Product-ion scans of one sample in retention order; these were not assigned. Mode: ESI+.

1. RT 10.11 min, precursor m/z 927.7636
45.046(100), 133.096(11), 170.155(5), 181.007(8), 192.969(4), 289.239(13), 372.089(10), 472.154(10), 553.384(6), 563.714(5), 588.841(7), 600.497(7), 601.496(10), 629.519(15), 630.589(20), 630.661(6), 655.539(5), 671.502(13), 785.722(6), 909.763(5), 912.096(6), 917.881(6)

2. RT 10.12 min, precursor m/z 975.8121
45.047(100), 69.043(22), 93.070(28), 121.051(99), 177.157(26), 191.182(20), 205.188(21), 228.173(23), 265.256(21), 284.265(33), 291.262(59), 313.264(23), 321.251(61), 388.295(19), 423.355(48), 553.410(22), 584.482(26), 601.522(32), 628.532(34), 650.528(27), 678.530(18), 958.804(27)

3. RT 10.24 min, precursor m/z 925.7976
45.045(39), 57.070(26), 83.052(33), 109.102(42), 162.138(16), 175.145(50), 261.248(74), 315.259(21), 339.286(29), 575.487(18), 576.499(31), 597.484(20), 600.506(31), 602.507(75), 624.507(29), 625.516(28), 626.535(54), 628.529(100), 651.514(41), 652.543(69), 907.765(17), 908.776(60)

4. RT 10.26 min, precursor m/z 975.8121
45.044(100), 83.902(11), 109.098(16), 121.051(12), 121.099(18), 164.111(12), 203.145(17), 269.207(19), 278.899(14), 287.237(33), 341.302(12), 344.275(11), 373.089(19), 593.574(9), 628.542(13), 629.546(85), 630.581(19), 646.772(17), 648.487(12), 649.498(10), 652.536(35), 975.819(9)

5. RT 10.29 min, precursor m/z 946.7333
49.014(6), 165.047(1), 171.027(1), 219.867(2), 256.800(2), 265.854(1), 275.244(1), 281.069(2), 440.999(2), 520.417(1), 584.606(5), 663.163(1), 671.412(1), 709.984(1), 815.750(1), 827.274(1), 833.133(1), 887.859(2), 893.908(1), 937.794(4), 937.864(2), 946.731(100)

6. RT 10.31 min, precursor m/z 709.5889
119.082(1), 161.137(1), 164.207(1), 195.001(1), 202.010(1), 206.137(1), 226.232(1), 327.226(30), 328.131(1), 328.233(1), 331.668(1), 391.901(1), 461.473(1), 479.045(1), 494.394(1), 533.063(1), 569.252(1), 612.063(1), 616.316(1), 626.469(1), 686.391(1), 709.586(100)

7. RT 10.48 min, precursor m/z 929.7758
45.045(100), 57.073(6), 105.904(6), 264.237(10), 315.275(7), 342.318(8), 463.750(4), 552.844(6), 580.523(8), 589.813(8), 599.499(9), 600.497(5), 601.498(20), 603.500(7), 625.489(8), 629.530(20), 630.556(30), 631.561(7), 632.541(15), 649.508(12), 771.630(7), 852.508(5)

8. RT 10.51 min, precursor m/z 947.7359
161.881(2), 345.125(10), 367.715(2), 378.768(2), 420.270(2), 452.152(6), 459.953(2), 485.048(6), 502.675(2), 614.806(2), 626.537(4), 666.658(2), 717.637(2), 737.608(2), 813.430(3), 817.835(5), 879.523(6), 879.735(31), 880.764(4), 880.813(3), 882.737(3), 947.738(100)

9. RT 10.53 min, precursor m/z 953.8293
45.045(100), 68.102(8), 69.041(4), 157.977(5), 204.174(9), 211.808(6), 295.234(11), 310.918(6), 315.224(17), 319.297(19), 342.679(6), 362.934(7), 490.872(6), 522.283(8), 558.769(6), 599.496(15), 599.563(4), 654.538(12), 655.564(16), 657.557(6), 774.228(6), 953.835(4)

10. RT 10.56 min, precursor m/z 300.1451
43.016(2), 45.033(5), 59.030(23), 80.052(10), 85.108(1), 92.982(2), 93.056(20), 93.103(2), 102.090(1), 106.064(100), 106.134(2), 138.040(1), 150.033(2), 150.090(4), 177.876(1), 203.867(2), 237.745(1), 250.995(2), 261.293(3), 273.038(1), 300.142(21)

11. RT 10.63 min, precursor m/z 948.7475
62.912(2), 73.067(4), 126.993(2), 185.970(2), 210.065(2), 214.120(3), 337.275(8), 459.091(2), 460.421(2), 563.694(3), 607.380(2), 614.108(2), 665.475(3), 677.048(4), 679.410(8), 691.267(2), 722.522(2), 770.458(2), 785.857(2), 852.674(8), 883.119(2), 948.739(100)

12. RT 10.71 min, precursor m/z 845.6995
107.000(4), 114.132(9), 165.091(4), 242.203(4), 255.725(4), 301.162(6), 348.833(19), 364.867(8), 441.902(7), 472.140(4), 476.082(11), 501.876(4), 506.340(4), 510.283(5), 522.618(4), 593.674(4), 664.658(4), 718.145(7), 780.314(4), 794.012(4), 821.584(4), 845.692(100)

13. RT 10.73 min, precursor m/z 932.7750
79.057(2), 122.097(2), 131.988(2), 287.091(1), 324.976(2), 327.215(2), 339.283(3), 542.307(1), 605.549(4), 626.517(3), 627.562(4), 630.585(2), 649.492(2), 650.502(2), 678.292(2), 749.365(2), 762.739(3), 776.755(1), 862.197(2), 866.404(4), 879.725(1), 932.772(100)

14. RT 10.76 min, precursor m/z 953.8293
45.049(23), 60.040(59), 107.084(100), 133.099(57), 163.146(24), 215.178(25), 339.281(36), 423.501(16), 551.484(23), 578.494(33), 604.536(33), 605.565(35), 625.530(15), 626.512(20), 631.575(72), 632.465(18), 632.558(23), 632.609(28), 653.524(21), 938.524(16), 950.630(16), 953.837(22)

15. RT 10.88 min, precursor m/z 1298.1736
108.047(1), 287.821(2), 295.907(1), 390.926(1), 644.609(2), 647.570(15), 648.570(2), 673.590(100), 673.766(2), 674.594(18), 674.754(2), 675.049(1), 675.376(2), 676.094(1), 676.542(2), 715.601(1), 741.141(2), 791.246(1), 929.562(2), 974.978(1), 1063.982(2), 1128.779(1)

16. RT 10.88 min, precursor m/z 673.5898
65.962(21), 122.166(20), 186.231(19), 229.847(48), 256.101(17), 260.932(18), 275.896(17), 305.240(100), 313.369(39), 321.676(95), 347.802(21), 357.196(16), 382.264(27), 384.906(18), 425.811(17), 543.645(18), 546.811(17), 559.238(27), 594.047(27), 603.776(26), 608.596(16), 649.448(19)

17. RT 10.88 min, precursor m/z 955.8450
45.045(35), 67.057(32), 70.077(23), 77.973(14), 173.128(37), 265.238(21), 275.238(41), 313.270(28), 338.260(76), 340.299(31), 360.299(21), 365.299(14), 530.560(14), 565.678(13), 599.507(23), 600.511(68), 601.518(18), 602.508(22), 629.541(26), 657.586(100), 658.576(52), 939.800(16)

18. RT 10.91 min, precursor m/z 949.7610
75.045(3), 81.067(21), 92.998(3), 135.061(3), 204.171(3), 255.091(9), 417.069(14), 424.837(6), 484.175(3), 491.509(5), 500.392(3), 574.487(7), 586.609(3), 630.141(5), 785.779(3), 823.759(3), 879.214(3), 881.747(30), 882.873(4), 897.653(4), 900.184(3), 949.753(100)

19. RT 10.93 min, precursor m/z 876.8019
161.120(11), 216.919(8), 240.239(13), 314.273(4), 413.083(6), 461.349(7), 553.448(5), 570.722(10), 575.502(26), 576.498(6), 576.560(6), 576.843(4), 577.515(48), 579.531(55), 579.606(4), 580.354(5), 580.531(8), 585.965(4), 597.624(6), 603.528(100), 604.527(23), 876.796(5)

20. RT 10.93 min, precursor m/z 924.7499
76.037(4), 146.189(4), 218.917(12), 287.229(3), 297.076(10), 324.831(2), 335.161(2), 351.228(2), 355.073(3), 371.111(4), 429.114(2), 504.114(4), 521.549(2), 561.999(2), 592.769(7), 603.536(2), 667.890(2), 700.765(2), 756.521(4), 902.755(2), 920.029(4), 924.738(100)

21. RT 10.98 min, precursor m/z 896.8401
45.045(100), 90.015(3), 173.788(5), 202.786(3), 221.104(3), 267.004(5), 310.287(3), 312.839(3), 322.052(3), 394.425(5), 442.772(8), 492.489(3), 494.494(3), 526.928(3), 593.034(8), 620.889(3), 624.568(4), 662.572(3), 702.637(4), 724.393(3), 859.485(3), 896.842(25)

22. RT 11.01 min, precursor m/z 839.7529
43.055(13), 72.995(3), 124.854(3), 207.004(3), 207.805(3), 369.028(5), 382.167(12), 421.012(4), 445.071(2), 491.801(2), 537.474(13), 538.496(5), 552.824(2), 565.506(7), 566.518(10), 579.539(4), 580.529(7), 589.785(2), 641.332(10), 686.499(2), 832.987(3), 839.749(100)

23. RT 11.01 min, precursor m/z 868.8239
57.071(3), 57.085(2), 69.068(3), 97.103(4), 99.080(2), 116.116(3), 137.131(2), 395.445(1), 401.388(1), 472.553(2), 579.038(1), 581.289(2), 581.540(24), 582.550(100), 582.762(1), 582.874(1), 583.222(1), 583.568(7), 583.677(2), 584.564(53), 586.022(1), 762.656(3)

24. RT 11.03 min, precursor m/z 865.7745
109.096(6), 122.109(2), 222.132(2), 226.950(4), 279.263(4), 286.015(2), 347.685(2), 545.697(7), 552.511(3), 564.521(11), 564.594(2), 565.521(20), 566.498(7), 577.524(9), 578.524(5), 591.538(3), 603.510(7), 605.551(4), 606.553(4), 606.591(3), 825.489(2), 865.763(100)

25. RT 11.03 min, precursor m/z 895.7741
45.047(9), 188.188(1), 226.951(7), 280.963(1), 281.291(5), 518.732(1), 546.609(2), 561.305(1), 570.720(1), 584.570(2), 588.635(4), 591.543(4), 591.908(2), 615.507(10), 625.512(3), 640.520(3), 658.821(1), 661.109(2), 666.733(1), 712.031(2), 886.555(2), 895.768(100)

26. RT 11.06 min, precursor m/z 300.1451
63.934(4), 78.038(5), 90.962(14), 91.059(20), 93.057(30), 106.065(100), 107.067(14), 109.037(12), 119.003(27), 140.127(5), 155.084(20), 159.958(4), 163.986(5), 173.854(5), 190.772(6), 197.039(6), 215.208(5), 236.075(4), 276.245(12), 300.141(43)

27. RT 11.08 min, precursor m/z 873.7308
139.930(2), 156.871(3), 158.957(7), 174.841(2), 244.102(2), 274.103(3), 281.050(5), 328.017(4), 358.098(12), 394.022(2), 409.948(3), 485.036(2), 542.359(3), 575.487(9), 590.596(2), 682.597(2), 711.342(2), 721.474(3), 748.553(3), 763.001(2), 866.386(5), 873.732(100)

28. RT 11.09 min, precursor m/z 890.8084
95.091(98), 95.110(16), 198.930(16), 263.239(35), 341.311(20), 389.179(46), 406.662(17), 439.214(20), 476.183(16), 533.570(8), 575.494(34), 589.511(53), 591.530(48), 593.553(100), 594.622(16), 603.531(73), 617.531(12), 627.808(13), 650.679(11), 778.895(12), 798.166(19), 839.920(8)

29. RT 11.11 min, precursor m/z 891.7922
78.907(16), 81.081(33), 93.071(26), 112.096(14), 136.003(15), 200.130(36), 205.901(27), 208.785(26), 267.729(19), 310.025(15), 501.839(28), 504.028(15), 575.491(18), 576.497(48), 576.608(15), 594.549(100), 617.529(22), 618.558(32), 629.778(77), 634.586(55), 863.260(17), 869.363(19)

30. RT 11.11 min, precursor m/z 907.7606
40.967(37), 85.092(15), 110.072(32), 169.968(12), 226.155(21), 247.241(100), 252.044(38), 298.799(19), 336.287(12), 363.051(21), 367.831(23), 411.443(29), 419.411(54), 449.542(17), 481.373(15), 526.532(13), 542.481(12), 543.471(25), 563.552(13), 587.752(41), 688.299(21), 754.219(17)

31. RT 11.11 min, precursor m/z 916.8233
131.954(17), 158.885(12), 213.778(8), 245.810(21), 281.285(49), 401.369(12), 431.821(11), 431.973(9), 589.513(32), 601.509(46), 603.523(100), 603.595(15), 617.521(35), 619.548(67), 624.414(9), 629.564(28), 654.725(54), 743.626(8), 745.289(9), 782.446(42), 845.371(16), 899.736(34)

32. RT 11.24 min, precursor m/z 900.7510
45.046(24), 64.939(6), 243.240(6), 261.221(33), 264.227(8), 343.000(17), 373.223(24), 487.379(5), 512.667(5), 530.215(7), 541.947(5), 552.965(16), 553.034(7), 563.334(5), 601.565(8), 603.508(6), 617.521(19), 629.996(5), 645.809(5), 656.353(6), 839.612(5), 900.740(100)

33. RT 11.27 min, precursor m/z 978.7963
80.112(21), 111.116(59), 135.975(24), 136.178(14), 142.818(14), 241.909(20), 253.818(17), 257.100(100), 257.139(42), 257.187(15), 262.240(20), 271.911(13), 394.191(34), 453.131(37), 498.538(14), 534.164(14), 542.346(14), 551.495(15), 677.394(18), 701.345(15), 752.676(46), 928.740(15)

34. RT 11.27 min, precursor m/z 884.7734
56.905(9), 188.779(10), 220.250(18), 253.938(14), 262.018(17), 291.331(16), 323.032(11), 326.978(22), 328.100(8), 340.135(8), 386.769(11), 433.108(11), 491.789(9), 496.590(34), 540.427(25), 544.207(46), 587.582(13), 686.936(10), 803.195(20), 870.667(100), 870.927(9), 874.953(19)

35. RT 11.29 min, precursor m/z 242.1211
81.074(22), 91.960(3), 93.055(29), 106.067(100), 106.117(4), 128.057(3), 134.040(36), 134.075(7), 159.167(3), 168.044(11), 194.793(3), 198.086(8), 225.264(3), 237.258(3)

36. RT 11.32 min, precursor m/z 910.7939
80.950(20), 81.069(36), 117.095(11), 208.837(11), 230.817(7), 240.036(7), 322.785(7), 394.945(8), 540.088(16), 592.118(14), 593.292(10), 598.322(11), 603.523(12), 621.720(10), 621.957(8), 629.433(11), 641.960(8), 665.981(16), 742.060(21), 840.945(16), 901.253(10), 910.793(100)

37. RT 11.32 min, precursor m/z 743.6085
63.069(38), 97.098(64), 112.072(59), 167.210(70), 178.920(57), 214.147(42), 240.196(42), 358.140(42), 392.950(42), 402.815(42), 415.690(42), 418.222(100), 421.093(49), 426.463(37), 472.547(73), 520.263(69), 549.029(37), 615.070(93), 640.564(53), 651.925(48), 673.647(53), 731.847(52)

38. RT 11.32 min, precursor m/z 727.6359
135.094(3), 144.070(5), 196.826(3), 284.789(10), 296.866(4), 348.112(13), 349.725(3), 350.701(3), 359.300(14), 361.308(11), 386.182(3), 386.862(3), 437.001(3), 455.983(3), 459.522(3), 514.606(3), 523.927(8), 531.947(3), 562.732(8), 692.835(3), 706.387(4), 727.635(100)

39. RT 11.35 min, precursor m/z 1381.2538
60.893(3), 165.003(3), 197.074(14), 263.965(6), 357.109(10), 361.312(28), 529.792(9), 541.745(3), 559.522(10), 600.477(5), 677.196(4), 727.630(100), 727.753(9), 728.655(33), 728.759(3), 728.910(5), 731.536(3), 733.868(3), 776.733(10), 920.094(3), 956.526(3), 972.571(15)

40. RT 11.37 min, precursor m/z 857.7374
61.018(71), 61.091(7), 111.875(6), 178.068(7), 207.178(8), 285.825(13), 312.324(7), 341.392(6), 429.672(7), 450.525(17), 494.581(7), 507.343(23), 527.495(9), 573.935(8), 608.910(8), 628.498(7), 694.986(6), 730.184(8), 740.887(7), 811.064(9), 851.151(8), 857.733(100)

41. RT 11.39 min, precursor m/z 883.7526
84.896(3), 89.073(2), 124.008(3), 168.116(2), 179.860(3), 221.151(2), 255.798(2), 345.340(19), 370.166(4), 377.182(3), 401.918(7), 420.237(5), 444.928(3), 460.276(3), 460.348(2), 473.692(5), 554.021(7), 618.689(7), 794.237(6), 808.270(2), 835.422(10), 883.755(100)

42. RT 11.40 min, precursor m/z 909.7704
45.048(3), 69.919(3), 83.075(2), 90.979(15), 111.037(5), 147.169(3), 228.233(2), 288.220(6), 332.872(3), 361.725(2), 379.026(2), 476.694(3), 489.421(3), 519.766(2), 522.940(2), 568.293(2), 588.183(4), 626.512(3), 649.815(3), 836.797(9), 836.870(4), 909.771(100)

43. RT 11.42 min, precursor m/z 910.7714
66.022(10), 113.941(7), 172.208(5), 270.926(6), 319.744(5), 356.794(16), 408.252(6), 416.814(8), 433.527(5), 440.768(6), 580.791(25), 587.355(5), 631.367(15), 652.174(6), 663.162(6), 692.758(6), 710.208(5), 762.114(6), 821.469(6), 882.452(6), 884.229(7), 910.773(100)

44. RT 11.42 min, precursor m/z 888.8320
83.028(10), 108.006(10), 125.129(14), 127.992(7), 374.210(24), 402.954(7), 408.861(15), 456.449(10), 538.502(8), 569.417(9), 575.044(7), 587.538(30), 589.558(88), 591.560(100), 592.567(31), 592.623(17), 595.866(9), 601.511(57), 601.717(10), 627.030(9), 628.695(9), 874.385(21)

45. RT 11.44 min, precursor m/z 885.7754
232.897(21), 245.910(4), 255.134(7), 296.066(3), 299.794(4), 328.673(5), 370.939(4), 389.882(3), 490.834(7), 498.089(4), 510.399(15), 530.880(8), 571.873(5), 583.399(3), 613.910(3), 685.899(8), 695.150(3), 766.274(4), 864.679(4), 864.830(4), 884.007(3), 885.768(100)

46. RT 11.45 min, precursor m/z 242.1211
77.048(12), 93.058(31), 106.066(100), 150.036(43), 150.076(9), 172.042(6), 204.105(6), 208.014(7)

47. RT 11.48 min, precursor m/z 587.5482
43.937(7), 95.986(4), 108.891(4), 143.959(4), 207.869(17), 209.001(4), 232.067(4), 245.835(4), 264.777(4), 305.047(4), 337.362(4), 377.838(16), 399.218(4), 418.869(4), 421.165(4), 429.112(4), 429.945(4), 434.483(6), 531.751(13), 551.077(6), 569.019(7), 587.553(100)

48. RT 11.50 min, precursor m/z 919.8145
45.006(19), 107.869(19), 114.857(25), 117.987(21), 176.806(19), 218.920(50), 225.037(29), 275.894(28), 278.005(24), 298.036(19), 311.887(19), 348.863(48), 410.472(22), 426.342(48), 505.616(19), 545.710(21), 550.160(22), 575.532(24), 624.066(100), 662.689(43), 897.480(19), 903.763(20)

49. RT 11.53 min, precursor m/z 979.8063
51.894(5), 59.017(4), 69.010(6), 240.106(6), 341.925(10), 377.045(6), 432.243(18), 509.980(7), 510.037(6), 520.814(6), 575.486(33), 609.321(5), 697.180(6), 717.886(7), 724.013(14), 754.891(6), 767.498(5), 826.605(9), 842.410(5), 946.681(4), 964.632(5), 979.800(100)

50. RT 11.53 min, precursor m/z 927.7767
134.028(2), 175.228(2), 203.176(16), 229.241(10), 229.284(3), 291.301(3), 291.948(3), 343.009(3), 421.908(3), 449.765(3), 451.395(4), 533.858(4), 537.628(5), 679.552(10), 685.265(2), 719.592(3), 786.790(5), 826.477(2), 855.060(2), 861.202(2), 882.931(4), 927.767(100)

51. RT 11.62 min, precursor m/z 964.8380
59.058(8), 195.177(5), 198.014(3), 257.777(3), 281.159(3), 340.863(3), 501.967(4), 590.471(3), 623.525(3), 624.769(15), 653.546(7), 663.794(3), 681.591(12), 711.722(10), 742.142(81), 742.326(10), 742.389(15), 742.452(7), 742.718(5), 816.718(5), 848.456(4), 964.838(100)

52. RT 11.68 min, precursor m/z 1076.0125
67.049(2), 71.084(2), 95.085(2), 97.095(4), 109.102(2), 123.115(2), 135.116(7), 147.119(5), 161.131(5), 175.144(3), 193.203(2), 207.213(3), 215.175(5), 219.210(2), 233.224(4), 243.214(10), 369.352(100), 370.356(10), 707.678(3), 737.694(6), 787.720(3), 1076.008(5)

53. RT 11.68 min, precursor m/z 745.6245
43.911(30), 140.079(43), 173.167(100), 192.013(34), 220.772(35), 241.864(31), 285.157(47), 290.987(34), 292.763(31), 299.346(38), 321.290(47), 379.651(34), 400.946(36), 426.796(35), 441.363(60), 509.304(34), 571.721(86), 606.355(87), 622.650(42), 650.635(30), 710.580(32), 726.434(38)

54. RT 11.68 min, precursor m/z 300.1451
45.032(13), 67.041(9), 79.054(13), 92.048(17), 93.060(29), 96.083(12), 99.071(2), 106.064(100), 106.093(13), 106.116(3), 108.079(19), 108.112(3), 112.069(5), 147.044(2), 148.190(4), 151.996(2), 168.049(9), 219.944(3), 230.052(3), 242.107(2), 282.143(10), 297.017(4)

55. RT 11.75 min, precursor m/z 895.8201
52.959(5), 201.765(3), 243.108(8), 286.332(4), 308.266(8), 308.300(4), 455.794(4), 525.175(3), 546.621(4), 593.544(5), 601.309(4), 608.560(19), 615.505(9), 621.585(7), 622.579(3), 627.164(4), 639.536(7), 639.576(6), 649.588(9), 660.222(7), 678.625(4), 895.816(100)

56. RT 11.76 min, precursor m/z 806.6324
45.044(39), 61.966(5), 85.106(10), 95.083(18), 120.092(5), 121.102(12), 205.865(7), 215.172(20), 243.169(17), 287.277(15), 326.707(5), 347.679(5), 369.345(100), 478.040(5), 495.182(5), 556.917(5), 613.468(5), 658.953(5), 660.842(6), 677.635(6), 681.016(6), 791.811(7)

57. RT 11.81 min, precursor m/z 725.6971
57.072(49), 71.088(25), 112.120(36), 119.062(12), 121.103(49), 123.120(12), 135.060(10), 135.119(11), 137.057(12), 147.113(17), 147.153(8), 177.105(68), 177.168(51), 184.151(10), 201.161(38), 213.265(8), 257.224(26), 369.348(19), 370.353(100), 461.458(22), 479.022(15), 560.025(8)

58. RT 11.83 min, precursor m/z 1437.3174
105.856(2), 140.992(3), 144.126(3), 175.806(3), 301.290(2), 316.725(3), 421.271(6), 467.474(2), 566.084(3), 666.599(3), 687.226(2), 729.642(100), 730.496(4), 730.653(25), 731.658(12), 745.737(3), 756.413(6), 850.833(2), 861.829(2), 879.215(3), 1177.485(3), 1187.175(4)

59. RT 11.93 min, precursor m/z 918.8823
65.031(17), 113.129(17), 155.176(35), 294.250(14), 323.989(21), 442.729(24), 552.749(29), 552.799(17), 570.747(17), 589.576(14), 598.147(18), 607.490(30), 617.581(49), 619.598(13), 621.611(100), 622.651(19), 623.525(26), 623.583(31), 624.831(26), 636.647(21), 645.607(56), 851.789(23)

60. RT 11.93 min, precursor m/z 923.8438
116.109(28), 116.145(14), 229.946(7), 233.229(10), 402.791(14), 429.085(26), 445.120(22), 538.465(23), 538.538(7), 551.537(12), 551.579(11), 551.653(18), 551.710(7), 553.581(19), 576.057(8), 609.378(7), 616.884(12), 622.584(33), 635.955(37), 790.988(17), 848.741(8), 923.841(100)

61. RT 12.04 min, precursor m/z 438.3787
69.982(3), 78.078(6), 89.057(100), 89.091(7), 95.089(23), 98.104(14), 124.021(3), 125.104(4), 133.085(49), 168.922(3), 264.087(3), 278.131(3), 288.309(3), 300.789(3), 302.953(11), 303.867(5), 330.750(3), 343.918(3), 344.884(14), 366.387(3)

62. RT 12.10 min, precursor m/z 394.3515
45.037(98), 45.065(7), 89.059(100), 89.090(9), 121.057(4), 124.936(15), 134.920(13), 165.060(20), 165.882(11), 178.829(9), 245.085(4), 281.750(5), 322.991(5), 349.175(4), 354.746(4), 357.239(4), 364.191(4)

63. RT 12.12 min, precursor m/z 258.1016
49.984(3), 65.038(22), 73.047(12), 80.046(3), 80.937(5), 93.058(20), 93.082(5), 106.064(100), 107.095(3), 133.012(20), 134.128(3), 139.916(4), 167.008(3), 183.828(3), 194.042(10), 195.138(5), 202.091(3), 220.061(20)

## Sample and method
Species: Mus musculus
Preparation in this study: Plasma lipidomics by CSH column LC-QTOF (Agilent 6530B), positive mode, MS/MS of pooled samples.
Method: CSH lipidomics, positive mode, MS/MS, Agilent 6530B QTOF
Material: plasma
Health: non-diabetic
Strain: NOD
Project: Metabolomics Workbench ST000075 - GNPS - Combined Metabolomics and Lipidomics of Type 1 Diabetes (QTOF)
